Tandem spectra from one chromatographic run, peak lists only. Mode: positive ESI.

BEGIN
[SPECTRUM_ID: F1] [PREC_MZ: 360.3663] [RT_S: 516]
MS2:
(91.1450, 29)  (255.4178, 5)  (268.4848, 4)  (268.5687, 100)  (269.5769, 14)  (289.4582, 3)  (313.5095, 30)  (357.5378, 4)
END

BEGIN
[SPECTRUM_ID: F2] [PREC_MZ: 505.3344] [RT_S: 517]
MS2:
(457.7294, 9)  (458.7408, 7)  (459.7301, 7)  (502.8043, 5)  (503.8020, 100)
END

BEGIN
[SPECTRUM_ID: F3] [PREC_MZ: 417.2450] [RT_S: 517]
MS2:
(313.5055, 42)  (334.4952, 7)  (357.5674, 7)  (361.5074, 8)  (371.6071, 100)  (372.6077, 26)  (415.6434, 12)
END

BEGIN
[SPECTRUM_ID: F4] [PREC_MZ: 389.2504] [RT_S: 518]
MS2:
(255.4210, 16)  (287.4293, 15)  (331.5281, 17)  (387.6190, 100)
END

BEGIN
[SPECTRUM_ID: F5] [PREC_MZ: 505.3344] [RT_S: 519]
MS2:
(457.7248, 14)  (502.7686, 5)  (503.7991, 100)
END

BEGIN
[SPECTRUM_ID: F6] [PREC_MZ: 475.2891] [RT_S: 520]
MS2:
(417.6689, 8)  (427.6822, 10)  (429.7054, 100)  (430.7140, 23)  (473.7283, 26)
END

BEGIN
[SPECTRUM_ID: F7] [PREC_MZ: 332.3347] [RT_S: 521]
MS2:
(91.1465, 91)  (229.3414, 6)  (240.5074, 100)  (241.5107, 18)  (329.5236, 40)  (330.5356, 10)
END

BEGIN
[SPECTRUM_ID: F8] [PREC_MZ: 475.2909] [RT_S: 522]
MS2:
(429.7070, 100)  (430.7139, 44)  (431.7334, 19)  (441.8266, 10)  (473.7541, 13)
END

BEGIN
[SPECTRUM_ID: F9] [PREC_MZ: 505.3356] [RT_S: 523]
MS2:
(433.7003, 7)  (457.7297, 10)  (458.7433, 7)  (502.8231, 9)  (503.7914, 100)
END

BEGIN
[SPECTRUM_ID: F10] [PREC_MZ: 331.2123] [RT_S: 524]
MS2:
(91.1455, 35)  (240.5077, 100)  (241.5095, 9)  (292.7895, 5)  (328.7101, 5)  (329.5232, 25)
END

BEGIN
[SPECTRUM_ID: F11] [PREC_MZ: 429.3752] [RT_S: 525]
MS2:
(401.7348, 100)  (414.4844, 61)
END

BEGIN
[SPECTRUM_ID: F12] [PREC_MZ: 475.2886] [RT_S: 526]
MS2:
(415.7000, 15)  (427.6898, 10)  (429.7053, 100)  (430.7085, 44)  (473.7299, 52)
END

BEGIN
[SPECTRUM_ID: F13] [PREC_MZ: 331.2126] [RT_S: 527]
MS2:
(91.1454, 64)  (240.5066, 100)  (241.5144, 9)  (259.4059, 4)  (273.4472, 5)  (329.5129, 32)
END

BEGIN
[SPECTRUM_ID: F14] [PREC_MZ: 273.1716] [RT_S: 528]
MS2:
(200.3294, 100)  (271.4105, 86)
END

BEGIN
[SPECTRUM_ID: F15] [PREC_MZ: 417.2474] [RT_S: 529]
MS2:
(139.2320, 8)  (313.4993, 27)  (314.5154, 10)  (347.5567, 7)  (361.5370, 12)  (371.6065, 100)  (372.6045, 37)  (415.6282, 13)
END

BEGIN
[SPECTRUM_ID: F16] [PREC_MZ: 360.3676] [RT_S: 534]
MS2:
(91.1443, 28)  (119.2036, 3)  (255.4120, 7)  (268.5666, 100)  (269.5765, 16)  (270.5744, 6)  (313.5068, 29)  (314.5149, 4)  (315.4785, 4)  (357.5429, 4)
END

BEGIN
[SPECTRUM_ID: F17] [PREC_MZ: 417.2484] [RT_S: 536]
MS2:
(271.4220, 28)  (313.5024, 22)  (314.5067, 10)  (345.5371, 15)  (347.5198, 9)  (371.6047, 100)  (372.6117, 26)  (415.6391, 14)
END

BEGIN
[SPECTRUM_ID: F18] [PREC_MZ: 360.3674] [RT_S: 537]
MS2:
(91.1466, 24)  (92.1537, 4)  (255.4043, 5)  (268.5649, 100)  (269.5726, 12)  (313.5117, 17)  (314.5243, 4)  (315.4821, 2)  (358.7358, 3)
END

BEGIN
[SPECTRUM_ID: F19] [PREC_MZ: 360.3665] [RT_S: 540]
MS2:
(91.1447, 39)  (255.4077, 7)  (268.4820, 3)  (268.5663, 100)  (269.5706, 33)  (289.4413, 4)  (313.5109, 20)  (314.5164, 7)  (315.4961, 5)
END

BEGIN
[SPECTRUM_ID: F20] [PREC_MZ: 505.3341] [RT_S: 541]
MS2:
(457.7330, 11)  (503.7918, 100)  (505.3326, 8)
END

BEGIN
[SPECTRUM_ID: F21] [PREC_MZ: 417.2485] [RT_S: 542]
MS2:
(137.8106, 12)  (139.2217, 17)  (313.5091, 63)  (314.5096, 8)  (315.4745, 8)  (331.5446, 13)  (345.5291, 14)  (371.6068, 100)  (372.6052, 19)  (373.5698, 13)
(415.6495, 15)
END

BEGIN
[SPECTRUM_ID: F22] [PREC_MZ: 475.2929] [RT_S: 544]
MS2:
(415.6747, 7)  (429.7023, 100)  (430.7080, 21)  (472.7773, 5)  (473.7390, 11)
END

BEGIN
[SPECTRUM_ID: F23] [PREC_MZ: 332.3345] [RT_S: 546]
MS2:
(91.1467, 66)  (92.1557, 6)  (239.3623, 3)  (240.5105, 100)  (241.5099, 22)  (255.4191, 3)  (273.4325, 4)  (329.5182, 7)  (330.5210, 3)
END

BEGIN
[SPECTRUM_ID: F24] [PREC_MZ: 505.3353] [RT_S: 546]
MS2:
(457.7333, 11)  (503.2748, 5)  (503.7994, 100)
END

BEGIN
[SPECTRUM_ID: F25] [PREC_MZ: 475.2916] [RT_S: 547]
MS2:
(429.7092, 100)  (430.7134, 47)  (473.7426, 40)
END

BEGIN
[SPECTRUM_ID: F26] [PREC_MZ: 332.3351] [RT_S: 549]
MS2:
(91.1458, 57)  (92.1505, 7)  (240.5098, 100)  (241.5193, 18)  (329.5252, 7)
END

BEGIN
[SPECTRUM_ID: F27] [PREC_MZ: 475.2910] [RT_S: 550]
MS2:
(251.3033, 15)  (415.7341, 8)  (417.6601, 14)  (429.7052, 100)  (430.7056, 50)  (473.7338, 32)
END

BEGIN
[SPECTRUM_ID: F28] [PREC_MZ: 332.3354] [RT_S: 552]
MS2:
(91.1455, 36)  (240.5095, 100)  (241.5105, 9)  (250.4273, 3)  (273.4297, 5)  (329.5219, 12)
END

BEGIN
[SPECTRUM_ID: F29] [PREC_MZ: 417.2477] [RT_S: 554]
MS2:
(139.2150, 7)  (257.3947, 10)  (313.5132, 24)  (345.5319, 6)  (369.5883, 10)  (371.6064, 100)  (372.6148, 28)  (398.6316, 9)  (415.6345, 19)
END

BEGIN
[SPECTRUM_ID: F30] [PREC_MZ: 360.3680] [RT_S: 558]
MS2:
(91.1460, 35)  (255.4019, 3)  (259.3612, 4)  (268.5668, 100)  (269.5677, 27)  (313.5091, 13)  (314.5113, 6)  (315.4855, 4)  (339.6048, 4)
END

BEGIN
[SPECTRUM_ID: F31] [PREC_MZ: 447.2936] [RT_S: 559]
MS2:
(445.6970, 100)
END

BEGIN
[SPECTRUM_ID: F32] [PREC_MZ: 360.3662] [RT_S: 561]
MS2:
(91.1457, 29)  (92.1487, 3)  (192.0055, 3)  (255.4051, 4)  (268.5656, 100)  (269.5686, 32)  (270.3232, 3)  (270.5742, 4)  (313.5114, 9)  (314.5121, 4)
(315.4906, 5)  (357.5534, 3)  (358.5491, 4)
END

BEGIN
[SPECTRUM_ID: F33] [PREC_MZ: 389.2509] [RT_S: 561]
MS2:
(287.4396, 11)  (317.4996, 14)  (331.5262, 13)  (386.6566, 7)  (387.6123, 100)
END

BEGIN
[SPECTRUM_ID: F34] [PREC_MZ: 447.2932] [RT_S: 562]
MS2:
(273.4429, 13)  (345.5272, 23)  (445.7041, 100)
END

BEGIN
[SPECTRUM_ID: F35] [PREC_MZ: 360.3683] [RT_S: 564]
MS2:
(91.1468, 32)  (255.4068, 4)  (259.4073, 3)  (261.4865, 3)  (268.5664, 100)  (269.5731, 29)  (270.5838, 4)  (278.3814, 4)  (313.5120, 13)  (314.5208, 9)
(357.5552, 5)
END

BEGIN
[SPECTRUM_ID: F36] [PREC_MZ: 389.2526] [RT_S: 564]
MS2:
(357.3678, 10)  (387.6075, 100)
END

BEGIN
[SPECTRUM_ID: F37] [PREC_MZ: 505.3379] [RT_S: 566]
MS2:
(457.7224, 11)  (459.7247, 5)  (503.7961, 100)
END

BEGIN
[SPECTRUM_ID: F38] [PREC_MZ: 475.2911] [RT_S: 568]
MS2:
(232.2543, 8)  (427.7084, 12)  (429.7042, 100)  (430.7027, 14)  (473.2831, 7)  (473.7360, 39)
END

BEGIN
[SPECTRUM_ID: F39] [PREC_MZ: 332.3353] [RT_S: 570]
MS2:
(91.1450, 39)  (92.1485, 4)  (202.1664, 4)  (240.5061, 100)  (241.5112, 38)  (261.3883, 4)  (329.5170, 14)  (330.5218, 10)
END

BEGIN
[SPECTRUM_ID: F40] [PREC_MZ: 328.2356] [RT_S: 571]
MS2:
(240.5022, 50)  (326.6937, 100)
END

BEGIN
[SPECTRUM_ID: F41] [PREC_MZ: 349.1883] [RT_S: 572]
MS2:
(150.2446, 7)  (346.5271, 6)  (347.5398, 100)
END

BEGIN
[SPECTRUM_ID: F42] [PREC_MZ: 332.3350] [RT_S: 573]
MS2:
(91.1476, 41)  (92.1500, 4)  (240.5076, 100)  (241.5158, 13)  (329.5119, 13)  (330.5208, 4)
END

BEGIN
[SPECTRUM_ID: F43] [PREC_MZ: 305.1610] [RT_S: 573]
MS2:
(212.4487, 55)  (303.4780, 100)
END

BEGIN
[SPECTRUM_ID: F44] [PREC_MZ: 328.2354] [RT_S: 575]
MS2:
(91.1446, 100)  (124.2123, 46)  (186.4098, 90)  (230.3681, 50)  (231.3380, 32)  (240.5119, 93)  (326.7047, 93)
END

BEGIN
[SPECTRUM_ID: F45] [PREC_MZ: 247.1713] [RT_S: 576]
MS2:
(107.1138, 16)  (124.1515, 100)  (125.1566, 23)  (148.1637, 23)  (149.1676, 7)  (161.1876, 4)  (165.1900, 3)  (189.2155, 4)  (245.2660, 3)
END

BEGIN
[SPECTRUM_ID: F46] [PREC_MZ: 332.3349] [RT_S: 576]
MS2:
(91.1017, 100)  (92.1046, 14)  (124.1513, 7)  (136.1801, 3)  (239.2304, 3)  (240.2622, 4)  (273.2949, 5)  (285.9113, 5)  (329.3525, 8)  (330.3650, 6)
END

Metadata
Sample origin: Mus musculus
Mass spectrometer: micrOTOF-Q II
Preparation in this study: Heart tissue extracted into aqueous and organic phases; analysed by LC-MS on a micrOTOF-Q II.
Study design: Hearts of C3H/HeJ mice infected with Trypanosoma cruzi were extracted into aqueous and organic fractions and profiled by LC-MS to study determinants of Chagas disease progression. Samples cover different infection durations and extract types, plus QC, blanks and check mixes.
Sample: strain: C3H/HeJ; material: heart tissue; extract: aqueous; treatment: infected with Trypanosoma cruzi
Dataset: Determinants of Chagas disease progression
